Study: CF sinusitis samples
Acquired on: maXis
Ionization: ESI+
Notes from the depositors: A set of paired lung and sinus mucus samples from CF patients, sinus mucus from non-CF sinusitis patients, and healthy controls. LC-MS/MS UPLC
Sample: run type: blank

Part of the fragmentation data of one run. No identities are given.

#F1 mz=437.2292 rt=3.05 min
strong (>30%): 437.2295
medium (5-30%): 149.1276 162.0508 173.0099 224.9127 278.8851 307.0442 314.8787 347.1730 363.9044 364.8694 395.2064 412.2482 416.8594

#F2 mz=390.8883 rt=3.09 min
strong (>30%): 130.0826 149.0192 252.9498 256.0739 260.8925 263.9843 278.0715 285.9183 286.8781 307.3791 311.1670 313.2019 333.3885 360.9228

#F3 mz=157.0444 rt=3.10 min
strong (>30%): 88.9501 106.9556 113.0077 115.9661 116.9299 122.9486 124.9677 133.9782 134.9507 138.9470 140.9648 142.9780 148.9527 152.9465

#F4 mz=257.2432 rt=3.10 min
strong (>30%): 107.0841 119.9641 128.9614 140.9176 150.9168 158.9271 173.9404 178.9126 199.9984 200.9223 206.0081 216.9410 218.9297 254.9541

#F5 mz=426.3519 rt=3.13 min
strong (>30%): 133.0460 134.0524 149.0419 167.0510 230.9337 234.9369 244.8682 251.8906 293.3525 297.1791 310.9027 322.8873 347.8816 366.8564

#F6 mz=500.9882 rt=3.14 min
strong (>30%): 179.9896 197.0442 311.1695 322.8945 335.1168 346.9283 354.9362 370.0807 376.4556 388.8907 398.9778 424.9763 441.4534 441.8298

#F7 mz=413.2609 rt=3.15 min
strong (>30%): 250.8682 257.8764 284.8727 291.8546 295.2043 300.3335 310.0821 316.8422 323.9073 334.8526 335.8658 350.8798 368.8756 370.1381

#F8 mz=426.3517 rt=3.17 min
strong (>30%): 133.0479 148.9819 149.0422 285.1750 307.0024 312.9202 314.8347
medium (5-30%): 237.9113 256.8962 267.9733 280.0429 288.3159 355.8930 360.2312

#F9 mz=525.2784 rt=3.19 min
strong (>30%): 525.2809
medium (5-30%): 175.9832 253.9066 320.8522 331.0488 362.8612 377.1239 389.3648 390.8496 410.8674 418.8284 424.9189 441.2904 450.8653

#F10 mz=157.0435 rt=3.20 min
strong (>30%): 88.9520 97.9559 115.9665 116.9297 116.9835 121.9361 122.9469 124.9707 125.0500 125.9664 133.9791 134.9437 138.9471 152.9529

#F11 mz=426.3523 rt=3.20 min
strong (>30%): 133.0454 149.0415 150.0389 250.9470
medium (5-30%): 92.0550 210.8695 229.8643 275.1026 295.1886 299.8922 306.9396 312.8463 370.8199 379.8651

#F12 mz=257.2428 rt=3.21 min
strong (>30%): 95.0482 129.0179 177.8945 183.0355 194.9094 200.9190 216.9250 218.9350 223.9199 231.9297 234.9361 236.9482 237.9389 239.8923

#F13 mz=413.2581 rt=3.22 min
strong (>30%): 289.8860 292.8965 294.8952 305.9258 314.2100 316.8437 332.2122 332.8546 350.8686 356.7006 360.2463 364.3943 369.8931 371.8695

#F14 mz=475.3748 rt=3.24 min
strong (>30%): 133.0471 207.0654 223.0604
medium (5-30%): 149.0443 167.0522 201.0565 208.0650 209.0620 210.0640 224.0578 225.0587 225.0782 226.0708 473.3183

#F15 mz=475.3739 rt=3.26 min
strong (>30%): 133.0489 149.0435 207.0643 223.0604
medium (5-30%): 167.0551 208.0640 209.0645 224.0627 225.0726 273.9189 303.1509 309.7983 356.8547 473.3118

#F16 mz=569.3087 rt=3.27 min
strong (>30%): 287.2086 312.8674 424.4637 449.8095 476.8763 569.3041
medium (5-30%): 300.2024 329.1866 392.8153 395.4720 422.9971 432.4263 471.0402 520.7900

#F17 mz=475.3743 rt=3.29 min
strong (>30%): 149.0424 207.0643 223.0611 224.0621
medium (5-30%): 117.0179 133.0465 134.0488 150.0428 167.0540 200.0608 208.0664 225.0562 225.0776 294.8986

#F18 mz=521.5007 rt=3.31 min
strong (>30%): 215.1304 394.1389 395.4729 399.2044 424.4736 426.8410 433.4889 442.4879 451.4766 452.1001 463.1648 463.3704 507.4852 509.4798

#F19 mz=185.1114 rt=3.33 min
strong (>30%): 88.9503 97.9559 101.9490 106.9593 117.0158 120.9514 124.9710 125.9664 127.8946 127.9757 133.9791 140.9766 142.9829 156.9587

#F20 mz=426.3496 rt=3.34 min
strong (>30%): 133.0464 136.1207 149.0423 171.9774 275.7995 296.1987 306.8873 331.9511 341.0190 348.8362 349.8963 355.8855 390.8546 400.8244

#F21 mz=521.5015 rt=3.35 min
strong (>30%): 207.0233 280.9295 395.4748 421.4186 424.8615 424.9887 442.4843 442.9810 451.4487 451.4996 480.5077 480.9778 498.4840 507.4987

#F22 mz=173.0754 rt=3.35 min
strong (>30%): 138.9470
medium (5-30%): 87.9394 90.8977 104.9583 105.0684 116.9275 119.0113 120.9558 131.0536 134.9599 137.9893 152.9529 153.9563 156.9576

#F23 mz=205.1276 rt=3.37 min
strong (>30%): 101.9785 115.0265 124.9143 132.8986 134.9391 138.9307 139.9859 148.9236 150.9993 153.9267 176.9243 179.0537 191.0562 198.9176

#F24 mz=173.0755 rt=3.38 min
strong (>30%): 138.9494 145.9513 152.9475 156.9583 157.9551
medium (5-30%): 97.9532 101.9463 104.0062 112.9463 120.9339 128.0477 131.0559 131.9413 156.8291

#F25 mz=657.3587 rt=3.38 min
strong (>30%): 527.4831 657.3532
medium (5-30%): 157.0585 157.0809 296.8601 310.8922 362.9711 403.2746 409.1950 436.8367 514.7942 560.2367 565.3167 600.7672

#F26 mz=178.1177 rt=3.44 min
strong (>30%): 120.9667 122.9467 127.9486 128.9840 132.9996 134.9389 137.0091 140.9525 143.0328 152.9533 156.9562 158.9605 160.9582 168.9659

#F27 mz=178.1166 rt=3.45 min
strong (>30%): 96.9317 106.9638 116.9297 125.9999 128.9546 136.9323 140.9568 158.9671
medium (5-30%): 102.9999 122.9468 135.9420 146.9532 149.0061 162.9590

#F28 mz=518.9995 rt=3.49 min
strong (>30%): 414.2670 424.4651 442.4812 451.4777 451.9943 480.4666 498.4874 499.0000 507.4861
medium (5-30%): 205.1320 308.9023 415.0775 440.8933 499.4939

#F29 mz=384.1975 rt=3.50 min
strong (>30%): 384.1964
medium (5-30%): 145.0990 167.0647 200.9944 247.9453 260.8958 262.9202 274.9442 290.9543 314.2074 318.8625 321.9225 341.2249 382.1882

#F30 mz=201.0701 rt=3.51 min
strong (>30%): 120.9496 122.9459 140.9563 158.9669 176.9747
medium (5-30%): 97.9891 100.9441 139.9977 148.9709 160.9646 164.9620 168.9607 176.9031 198.9064
